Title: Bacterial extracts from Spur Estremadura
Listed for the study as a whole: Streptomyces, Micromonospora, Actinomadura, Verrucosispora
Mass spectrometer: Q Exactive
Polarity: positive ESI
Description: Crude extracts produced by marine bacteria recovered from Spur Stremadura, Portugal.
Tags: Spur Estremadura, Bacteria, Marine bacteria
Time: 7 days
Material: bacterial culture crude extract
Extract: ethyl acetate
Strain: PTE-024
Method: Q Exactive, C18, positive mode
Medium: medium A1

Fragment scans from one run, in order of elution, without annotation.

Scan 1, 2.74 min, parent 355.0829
90.9770;5.5
138.0912;2.6
141.9950;2.6
153.1146;2.4
154.0735;3.2
158.9634;2.5
169.9895;3.0
188.0007;2.2
210.0081;10.7
226.0030;6.0
228.0185;4.5
253.9981;100.0
271.0014;2.0
272.0086;16.0
285.9886;2.0
296.0450;13.1
314.0552;14.0
332.0663;11.4

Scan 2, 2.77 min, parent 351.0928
90.9771;100.0
158.0599;5.6
198.0375;3.0
199.0450;16.0
283.1050;79.7
305.0869;71.6
310.0837;2.0

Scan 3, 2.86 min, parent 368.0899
86.0963;2.4
157.9893;2.7
185.0009;6.3
203.0117;3.9
209.1284;3.0
211.0163;4.4
240.9901;6.9
243.0048;2.1
257.0216;6.2
270.9999;3.4
281.0572;10.4
283.0735;46.9
297.0526;14.4
299.0336;4.0
299.0681;51.5
301.0841;64.7
304.0668;4.6
317.0784;10.0
324.1005;2.8
327.0633;100.0
345.0739;90.3
368.0892;4.4

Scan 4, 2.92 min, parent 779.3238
259.1146;2.7
281.0577;4.8
283.0735;10.2
297.0512;3.1
299.0683;25.3
301.0842;14.8
317.0787;2.9
326.0589;3.4
327.0635;36.9
344.0677;3.7
345.0737;32.6
489.1798;4.6
506.1834;2.6
507.1897;100.0
524.1920;4.1
525.1995;47.7
548.2130;2.8
553.1964;7.1

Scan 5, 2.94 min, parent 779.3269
259.1146;2.1
281.0583;4.0
283.0730;10.4
297.0532;2.6
299.0686;26.9
301.0843;9.4
317.0784;2.6
326.0597;2.0
327.0636;33.1
344.0687;3.4
345.0349;2.2
345.0742;29.1
489.1772;7.3
506.1877;2.6
507.1895;100.0
524.1923;6.3
525.1998;40.4
548.2142;3.5
553.1956;6.8

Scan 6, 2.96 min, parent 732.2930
121.0648;3.7
205.9890;2.0
234.0199;6.5
236.0368;2.4
252.0314;100.0
279.0297;2.5
280.0264;68.0
299.0686;5.6
304.7246;2.2
304.7519;2.3
327.0617;2.1
345.0726;2.4
460.1518;38.1
460.2167;2.3
463.1271;3.2
506.1814;17.8
507.1846;6.4
524.1890;3.7

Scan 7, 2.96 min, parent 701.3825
249.1207;100.0
252.0316;13.6
280.0263;13.3

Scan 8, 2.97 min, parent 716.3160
218.0485;2.4
236.0592;39.9
236.0831;2.4
254.0696;18.5
264.0540;100.0
282.0644;20.9
301.1068;3.0
304.7206;2.0
311.0922;2.1
329.1016;3.6

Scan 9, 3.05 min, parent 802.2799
94.0267;2.1
164.0318;2.1
176.0680;3.2
211.9618;2.5
247.1051;100.0
249.1208;20.2
263.1000;15.4
274.0372;3.7
301.0241;2.0
303.0398;2.7
319.0348;27.9
320.0424;2.6
321.0504;45.3
337.0453;62.4
363.0611;5.2
418.0665;2.2
472.1123;2.2
543.1508;8.2
561.1615;55.0

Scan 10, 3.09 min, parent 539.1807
84.0813;5.5
120.0814;2.2
126.0916;3.3
131.9747;2.2
169.9907;2.2
181.0181;10.1
188.0013;4.2
199.0289;20.5
231.0071;2.6
244.0129;2.5
255.0429;6.2
257.0228;2.4
261.1229;7.0
262.1266;6.3
279.0432;3.8
280.0496;15.5
297.0532;13.2
298.0601;32.1
314.0597;2.4
315.0633;9.0
316.0713;100.0
539.1746;28.6

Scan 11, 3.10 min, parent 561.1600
75.9636;3.7
148.8525;4.0
243.1344;5.9
247.1053;100.0
249.1205;17.2
263.0995;16.4
265.1161;20.8
274.0364;8.3
287.0977;8.2
299.0668;4.8
301.0487;7.3
304.6856;5.3
304.7138;7.0
304.7412;7.9
319.0342;15.8
319.0645;6.7
321.0507;37.2
337.0450;52.7
363.0609;6.2
527.8423;4.2

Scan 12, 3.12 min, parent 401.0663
104.9927;5.5
165.9713;6.5
179.9862;7.4
239.9824;6.3
240.9899;9.9
258.0436;5.1
265.1156;7.8
268.9849;7.0
285.0339;5.1
286.0396;27.7
287.0980;17.5
288.0194;9.5
289.0271;9.2
304.0142;6.5
304.0501;11.1
314.0345;100.0
316.0139;30.9
317.0217;6.8
318.0296;28.6
332.0464;34.4
360.0404;72.3
378.0507;98.7

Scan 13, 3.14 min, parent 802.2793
164.0316;2.0
176.0679;2.6
211.9609;2.4
247.1050;100.0
249.1208;19.2
263.1000;12.3
274.0374;3.6
301.0236;2.7
303.0409;3.0
319.0347;27.6
320.0427;3.1
321.0504;45.4
337.0453;62.5
363.0605;5.7
543.1509;8.4
561.1613;59.6

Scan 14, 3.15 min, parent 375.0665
214.9915;8.1
240.9906;15.3
242.9857;5.3
258.0458;6.7
271.0158;7.3
276.0201;5.1
285.0316;4.6
286.0398;18.6
288.0186;15.4
289.0276;25.0
290.0124;30.8
300.0183;11.3
303.0427;4.9
304.0499;23.1
306.0458;100.0
308.0248;12.5
314.0350;64.8
318.0298;50.5
332.0453;7.5
334.0417;23.1
352.0511;80.9
375.0665;13.9

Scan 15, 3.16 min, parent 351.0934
90.9771;57.9
214.0324;3.6
283.1049;100.0
305.0869;44.7

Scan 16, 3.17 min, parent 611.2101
90.9770;28.4
283.1050;100.0
305.0869;63.4
351.0180;7.6
351.0931;5.9

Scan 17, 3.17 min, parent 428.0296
130.0651;4.1
186.0531;11.1
191.0427;3.8
203.9589;15.1
225.9771;5.1
239.0783;12.4
253.9719;6.0
254.1016;3.8
265.1155;100.0
267.9748;16.6
282.0976;5.8
283.1042;3.8
290.9682;10.6
297.0182;10.7
315.0304;5.3
339.0031;8.0
343.0260;6.2
354.0313;3.8
357.0134;3.8
382.0276;3.9
400.0323;16.7
428.0280;9.4

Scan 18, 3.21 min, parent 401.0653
159.0275;19.5
165.9712;3.2
201.1233;3.9
235.1055;9.9
239.9823;4.6
240.9905;5.2
258.2058;4.9
273.0320;10.8
276.0191;3.5
286.0396;16.5
287.0996;4.5
288.0182;5.2
291.0424;100.0
304.0149;3.1
304.0506;5.5
314.0341;44.9
316.0139;15.1
318.0294;14.8
319.0373;36.1
332.0476;19.3
360.0400;39.3
378.0505;54.7

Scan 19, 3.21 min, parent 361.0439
107.0497;2.5
110.0716;64.5
123.0793;44.3
124.0871;94.2
137.0821;2.7
176.0163;2.6
202.0323;8.1
214.0309;2.2
221.1399;5.2
225.9452;2.1
243.1768;2.2
249.1373;2.8
274.0358;2.8
281.1059;2.3
282.1146;5.7
291.0429;6.0
292.0453;30.2
315.0419;14.0
317.0591;10.3
320.0424;3.7
333.0525;100.0
361.0485;23.4

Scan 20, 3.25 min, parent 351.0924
90.9771;100.0
169.0608;2.5
283.1050;85.9
305.0870;32.9

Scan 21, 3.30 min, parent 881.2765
315.0417;7.3
317.0575;5.8
332.0551;2.1
333.0529;100.0
360.0511;3.0
361.0479;56.0
575.1576;17.7

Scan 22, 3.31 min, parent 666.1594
86.0604;40.8
104.0624;27.3
189.1146;69.2
217.1095;22.4
286.0394;26.1
289.0384;17.0
314.0345;62.7
317.0338;100.0
332.0452;17.0
333.0528;81.5
335.0457;47.2
346.0236;21.9
348.0397;27.5
360.0396;51.9
361.0469;56.1
366.0498;35.5
378.0506;60.9
396.0623;30.6
406.0490;24.9
483.0948;25.3
592.1559;17.4
610.1703;23.2

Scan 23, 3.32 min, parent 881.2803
315.0407;7.5
317.0576;4.9
333.0529;100.0
360.0477;2.4
361.0479;59.8
575.1577;16.9

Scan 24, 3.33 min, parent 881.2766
304.6912;3.0
304.7193;3.1
315.0410;6.6
317.0577;3.4
332.0563;2.1
333.0529;100.0
360.0469;2.9
361.0477;56.7
575.1576;14.7
611.1775;2.2

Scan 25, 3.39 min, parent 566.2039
124.0757;6.2
154.0736;6.8
167.1305;6.2
210.0079;7.9
226.0027;13.0
228.0191;6.3
253.9981;100.0
272.0088;14.9
282.0662;14.6
285.0539;7.0
296.0453;7.5
310.0604;24.0
311.0685;10.2
328.0714;14.6
329.0794;12.6
356.0662;95.3
374.0771;8.4
436.1397;5.5
474.1922;9.9
492.2010;6.6
510.2120;8.7
538.2083;20.8

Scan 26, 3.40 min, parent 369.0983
90.9771;10.2
153.0658;2.2
154.0736;2.2
158.9640;3.7
210.0085;12.0
226.0033;7.6
228.0190;5.5
233.1258;2.0
253.9982;100.0
272.0086;12.4
282.0651;2.4
310.0607;2.8
328.0714;11.4
346.0816;6.4

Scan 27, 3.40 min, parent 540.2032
124.0754;12.5
154.0736;43.7
226.0030;6.5
227.9987;12.3
246.0094;20.3
253.9979;51.3
282.0653;13.4
285.0688;13.1
296.0453;7.0
302.0715;14.9
303.0800;46.5
330.0665;22.4
348.0774;47.3
352.1316;16.1
354.1276;18.4
396.1234;11.2
436.1414;6.8
437.1279;14.5
474.1916;9.3
492.2032;14.0
510.2100;8.6
512.2093;100.0

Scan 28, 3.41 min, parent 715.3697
84.9602;14.1
267.1016;4.1
285.1116;10.9
295.0964;10.2
303.1218;7.0
313.1067;100.0
331.1172;32.3
336.1221;2.5
505.2329;18.4
523.2408;2.0

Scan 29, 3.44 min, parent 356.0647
141.9947;8.0
154.0738;14.3
210.0090;18.5
226.0035;26.1
228.0196;11.4
239.0483;14.7
240.9912;8.5
253.9981;100.0
255.9768;9.3
267.0055;9.0
271.0387;8.5
272.0085;15.8
282.0663;17.1
285.0189;7.9
285.0542;16.1
287.0712;21.0
296.0448;12.1
305.0849;14.9
310.0580;8.5
315.1064;16.8
333.0766;11.3
356.0665;21.3

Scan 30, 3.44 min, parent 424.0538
84.0810;4.9
90.9772;4.3
92.0476;7.1
121.0646;6.5
123.9548;3.6
124.0746;3.2
130.8311;2.8
134.0577;6.5
176.0557;9.1
190.1199;7.3
211.1448;4.9
212.0779;3.5
212.1469;4.2
213.1487;4.1
231.1711;5.2
232.1175;12.2
233.1262;100.0
304.6858;7.5
304.7144;6.3
378.0491;6.1
396.0586;17.8

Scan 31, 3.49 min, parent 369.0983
90.9771;10.5
153.0657;2.1
154.0734;2.3
158.9639;3.7
210.0085;11.4
226.0033;10.1
228.0190;5.1
253.9982;100.0
272.0088;11.2
295.0250;2.0
328.0713;9.1
346.0818;5.1

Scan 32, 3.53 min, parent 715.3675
84.9602;13.7
267.1013;2.7
285.1120;13.9
295.0958;10.4
303.1229;7.0
313.1067;100.0
331.1173;29.5
336.1231;3.2
505.2329;14.9
523.2440;2.6

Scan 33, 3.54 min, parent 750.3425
124.0757;8.6
154.0737;17.5
227.9984;6.3
246.0093;3.8
253.9982;22.6
259.0174;4.4
285.0687;3.2
302.0724;4.6
303.0801;8.4
330.0671;17.0
348.0780;21.4
352.1308;5.9
354.1282;8.6
396.1258;10.1
431.1377;4.1
436.1399;4.8
449.1485;10.6
451.1427;6.8
474.1927;7.5
492.2043;4.6
512.2084;100.0
540.2068;7.6

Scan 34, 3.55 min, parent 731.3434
124.0761;2.5
187.0168;3.2
193.1328;2.7
241.0282;2.4
243.0065;2.2
267.0786;34.6
281.0583;7.9
283.0742;7.5
284.0939;2.1
285.0890;37.1
301.0861;4.5
310.0730;2.4
311.0681;73.1
328.0819;5.9
329.0791;77.1
352.0942;3.4
362.1539;2.2
475.1995;18.1
493.2106;100.0
516.2256;3.6
521.2043;15.5

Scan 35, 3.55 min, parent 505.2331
80.9483;2.2
84.0813;2.6
84.9602;28.7
90.9771;4.5
102.9703;2.2
110.9772;2.1
193.8949;2.3
211.1450;2.9
226.9023;2.1
285.1113;22.8
295.0962;11.2
303.1227;10.4
305.1168;6.5
313.1068;100.0
331.1174;29.2
336.1224;4.6
505.2307;4.5

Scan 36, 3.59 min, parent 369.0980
90.9771;13.2
153.0658;2.1
154.0735;3.1
158.9641;3.7
210.0086;11.3
226.0032;7.5
228.0186;5.1
253.9981;100.0
272.0087;11.1
282.0668;2.2
295.0247;2.0
296.0456;2.1
328.0714;8.3
346.0813;5.3

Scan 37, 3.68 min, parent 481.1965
90.9771;7.3
155.0491;8.2
173.0717;3.9
204.0910;5.9
211.0750;20.4
213.0908;11.9
229.0858;5.7
239.0699;63.2
257.0808;53.2
267.1108;14.4
281.0800;5.5
283.0965;14.7
289.0929;5.1
299.0916;13.0
301.1071;7.7
320.9845;5.2
339.1902;4.1
341.1684;8.1
412.0373;4.0
421.1743;8.2
430.0467;6.6
481.1972;100.0

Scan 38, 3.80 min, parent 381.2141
82.0657;7.7
84.0812;2.5
100.0396;4.9
100.0758;2.7
139.0864;6.8
153.1022;25.4
165.1025;2.3
167.1178;4.9
173.1202;3.1
181.0970;100.0
201.1240;12.8
283.1288;5.1
299.0469;2.4
317.0579;27.4

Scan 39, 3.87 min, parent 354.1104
84.0814;3.7
90.9772;2.8
105.0703;3.8
135.0442;3.5
144.0443;9.6
145.0477;4.6
154.0861;18.7
195.1496;12.9
199.0165;3.7
209.1280;2.9
215.0474;3.3
242.0831;3.1
248.9014;6.0
267.0165;3.7
269.0941;28.7
283.0735;8.6
285.0890;25.9
287.1048;53.3
303.0996;8.2
313.0809;23.9
331.0945;100.0
354.1062;12.1

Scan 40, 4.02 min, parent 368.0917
130.0651;2.7
131.0702;2.5
164.0932;13.7
165.0964;5.4
304.6856;2.3
322.0863;8.4
340.0966;100.0
358.1077;26.2
363.1127;3.5
368.0965;12.5

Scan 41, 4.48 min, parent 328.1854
83.0498;5.0
98.9846;22.5
100.0400;2.8
112.0760;100.0
133.1012;4.2
151.1117;4.5
160.0890;3.6
174.9927;2.6
176.1069;9.7
210.1492;4.1
218.1179;5.1
263.8756;3.4

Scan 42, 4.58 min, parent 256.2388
81.0706;2.3
89.0603;2.9
90.9768;10.3
111.0443;3.1
123.1179;2.1
149.0231;12.1
163.0388;100.0
165.0910;3.7
175.0507;5.4
196.2067;6.5
207.0771;7.8
210.0038;14.3
211.1442;4.6
215.1184;2.6
221.0803;19.1
237.9989;2.7
238.0541;4.4
239.1033;2.0

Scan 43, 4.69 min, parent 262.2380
90.9771;6.3
144.0807;100.0
161.1072;4.2
165.0908;4.9
200.1069;5.6
214.2164;7.9
217.1333;37.8
262.2374;22.4

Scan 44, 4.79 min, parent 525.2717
100.0397;2.8
128.0498;4.9
156.0442;62.2
226.1223;35.0
283.1298;5.1
325.1543;100.0
525.2714;5.5

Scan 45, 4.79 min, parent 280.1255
90.9771;11.7
105.0702;18.9
111.0441;3.2
196.0650;76.4
206.0813;3.0
208.0644;5.1
215.9194;2.6
239.1152;100.0
245.0850;5.0
262.1118;11.9

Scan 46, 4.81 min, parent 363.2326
84.0812;2.1
87.0445;43.9
88.0761;2.9
90.9770;6.4
100.0395;2.3
121.0286;5.1
136.0620;4.2
148.0616;3.7
156.0443;5.6
158.9639;2.7
160.0788;6.2
163.0809;10.3
165.1025;2.1
174.1123;42.1
201.1229;5.6
204.1240;7.4
216.1415;100.0
226.1221;4.7
325.1544;6.7

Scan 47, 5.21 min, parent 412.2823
84.0813;2.0
159.0802;2.2
164.0929;19.1
194.1172;11.3
203.1436;3.7
219.1741;100.0
371.2197;3.3
412.2797;3.1

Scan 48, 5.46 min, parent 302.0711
120.0807;2.5
204.9926;2.7
223.0048;41.0
238.0282;5.9
241.0154;16.7
246.0208;100.0
252.0076;6.2
256.0388;12.7
261.0442;95.6
264.0313;4.8
279.0547;50.0
287.0475;2.8
302.0707;9.4

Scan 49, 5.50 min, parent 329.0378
98.9845;100.0
174.9919;13.0
176.9886;6.0
208.8828;5.3
226.8933;5.5
236.8784;3.3
252.9965;2.7
254.8883;2.9
264.8724;11.7
282.8834;6.2
288.0051;16.5

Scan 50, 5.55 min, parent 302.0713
120.0809;4.6
204.9926;2.3
223.0050;38.0
237.9081;2.2
238.0282;6.1
241.0155;17.5
242.2475;3.0
246.0209;100.0
252.0077;6.9
256.0390;12.2
261.0443;95.3
261.1216;6.9
264.0315;5.5
279.0549;53.7
287.0481;2.9
302.0706;10.0

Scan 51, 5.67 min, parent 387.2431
169.0759;56.5
203.1429;5.2
219.1741;100.0
387.2432;12.6

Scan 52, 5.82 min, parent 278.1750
90.9770;44.4
105.0701;2.6
169.9327;5.6
183.9120;20.8
185.9277;3.5
195.9116;2.5
201.9225;11.0
203.9382;5.2
213.9223;100.0
219.9333;2.3
231.9330;21.1
236.9381;21.9
254.9483;3.0
261.0661;4.8

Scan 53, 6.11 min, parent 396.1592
105.0702;7.4
130.0653;1.3
144.0810;2.3
246.0911;8.0
247.0987;1.1
248.1063;4.7
253.1947;13.5
271.2050;4.7
274.0855;16.9
292.0964;55.2
307.2406;3.2
323.2538;1.3
325.2512;6.3
342.2872;1.2
343.2634;7.5
361.2730;1.3
396.1592;100.0

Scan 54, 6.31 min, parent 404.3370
95.0856;4.9
107.0858;2.9
109.1014;3.6
135.1168;3.1
137.0960;3.1
163.0388;44.5
188.0829;3.9
203.1065;39.7
203.1790;6.3
207.0650;100.0
221.1170;24.4
221.1898;12.8
239.1997;3.9
249.1847;55.5
265.2159;6.5
267.1953;12.3
279.2680;3.7
283.2263;6.6
283.2625;5.2
285.2056;46.7
323.2574;6.3
341.2683;12.2

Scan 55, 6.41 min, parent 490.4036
81.0704;3.2
95.0860;3.8
99.0920;16.4
107.0859;3.9
121.1014;3.2
132.0656;3.5
135.1170;4.9
137.0458;10.5
147.1165;3.8
150.0762;4.2
161.1322;4.7
175.1476;4.0
181.1335;12.1
201.1640;6.2
215.1792;6.6
275.2121;3.8
321.2579;4.9
339.2680;9.6
437.3522;100.0
454.3515;8.5
455.3633;12.4
472.3625;5.3

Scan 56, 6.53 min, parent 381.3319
109.1010;0.8
113.0164;1.1
129.0479;13.5
131.0272;2.4
145.0427;17.5
147.0215;1.1
163.0495;0.9
219.1740;2.3
319.2603;2.8
340.3563;1.0
345.2713;0.6
347.2877;2.2
363.2465;1.1
363.3187;7.4
365.2978;4.1
381.3321;100.0

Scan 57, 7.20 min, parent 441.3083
81.0704;2.3
105.0702;2.6
107.0862;2.5
133.1015;2.1
145.1014;3.7
154.0860;2.2
159.1166;3.2
180.0649;4.5
201.1637;12.5
208.0970;2.2
225.1661;3.1
243.1742;10.3
251.1790;3.6
253.1435;2.2
269.1904;2.2
313.1793;12.2
378.2425;2.7
396.2531;100.0
441.3086;3.1

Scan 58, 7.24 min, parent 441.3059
81.0704;3.0
95.0857;4.1
105.0701;2.9
107.0859;2.3
109.1015;2.0
119.0855;2.1
145.1007;3.7
159.1173;3.0
180.0655;4.6
183.1173;3.0
201.1640;12.2
209.1171;2.8
225.1478;3.5
243.1745;8.6
251.1798;5.0
253.1432;4.3
304.6728;2.0
313.1795;27.6
321.2423;3.0
378.2440;2.6
396.2532;100.0
441.3029;6.9

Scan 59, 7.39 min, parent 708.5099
327.0780;9.9
383.1402;25.7
439.2030;52.1
495.2656;100.0
551.3278;51.8
607.3906;57.9
663.4534;44.4

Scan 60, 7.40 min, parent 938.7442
85.1017;12.4
100.0759;2.0
141.1636;4.0
149.0233;100.0
167.0338;28.6
307.1895;4.5
447.3450;3.3

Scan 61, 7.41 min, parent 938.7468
85.1017;11.7
100.0760;2.5
141.1633;4.6
149.0233;100.0
167.0338;25.2
307.1902;7.1
447.3441;3.9

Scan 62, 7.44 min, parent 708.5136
327.0778;8.5
383.1405;23.9
439.2029;53.8
495.2656;100.0
551.3286;54.3
607.3904;62.5
663.4534;54.2

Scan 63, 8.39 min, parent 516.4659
89.0238;100.0
107.0343;5.7
113.1329;4.0
135.0288;57.6
191.8897;2.6
193.8951;3.0
213.7682;3.2
224.1021;2.7
247.1544;3.9
428.8114;2.9
492.5932;3.4
